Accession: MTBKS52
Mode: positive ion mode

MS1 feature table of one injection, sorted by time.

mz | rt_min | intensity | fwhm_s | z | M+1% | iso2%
587.477 | 17.53 | 4.9e1 | 8 | - | - | -
563.489 | 17.53 | 4.8e1 | 6 | - | - | -
748.665 | 17.53 | 4.3e1 | 5 | - | - | -
229.136 | 17.53 | 3.5e1 | 8 | - | - | -
609.432 | 17.53 | 1.5e1 | 4 | - | - | -
649.590 | 17.54 | 7.4e1 | 5 | - | - | -
635.566 | 17.54 | 6.8e1 | 6 | - | - | -
716.633 | 17.54 | 6.7e1 | 9 | - | - | -
619.559 | 17.54 | 6.2e1 | 5 | - | - | -
645.555 | 17.54 | 6.0e1 | 8 | - | - | -
526.486 | 17.54 | 5.8e1 | 7 | - | - | -
565.493 | 17.54 | 5.7e1 | 10 | - | - | -
712.619 | 17.54 | 4.1e1 | 6 | - | - | -
611.587 | 17.54 | 4.0e1 | 6 | - | - | -
419.295 | 17.54 | 2.3e1 | 6 | - | - | -
767.677 | 17.54 | 1.7e1 | 5 | - | - | -
700.601 | 17.55 | 6.6e1 | 4 | - | - | -
736.615 | 17.55 | 3.0e1 | 4 | - | - | -
558.464 | 17.55 | 2.6e1 | 4 | - | - | -
518.431 | 17.55 | 2.1e1 | 8 | - | - | -
529.430 | 17.55 | 1.8e1 | 6 | - | - | -
607.543 | 17.56 | 7.5e1 | 16 | - | - | -
647.567 | 17.56 | 7.0e1 | 11 | - | - | -
609.558 | 17.56 | 6.7e1 | 10 | - | - | -
670.559 | 17.56 | 5.3e1 | 13 | - | - | -
689.605 | 17.56 | 4.3e1 | 9 | - | - | -
539.494 | 17.56 | 4.3e1 | 7 | - | - | -
522.463 | 17.56 | 4.2e1 | 3 | - | - | -
584.553 | 17.56 | 3.9e1 | 6 | - | - | -
182.186 | 17.56 | 3.5e1 | 6 | - | - | -
102.095 | 17.56 | 2.2e1 | 12 | - | - | -
197.973 | 17.56 | 1.8e1 | 15 | - | - | -
674.588 | 17.56 | 8.0e1 | 17 | 1 | 56 | -
554.521 | 17.56 | 7.9e1 | 30 | - | - | -
638.587 | 17.56 | 7.8e1 | 13 | - | - | -
621.558 | 17.56 | 7.2e1 | 14 | - | - | -
616.522 | 17.56 | 7.0e1 | 11 | - | - | -
651.499 | 17.56 | 3.3e1 | 6 | - | - | -
725.623 | 17.56 | 2.7e1 | 7 | - | - | -
215.122 | 17.56 | 2.6e1 | 9 | - | - | -
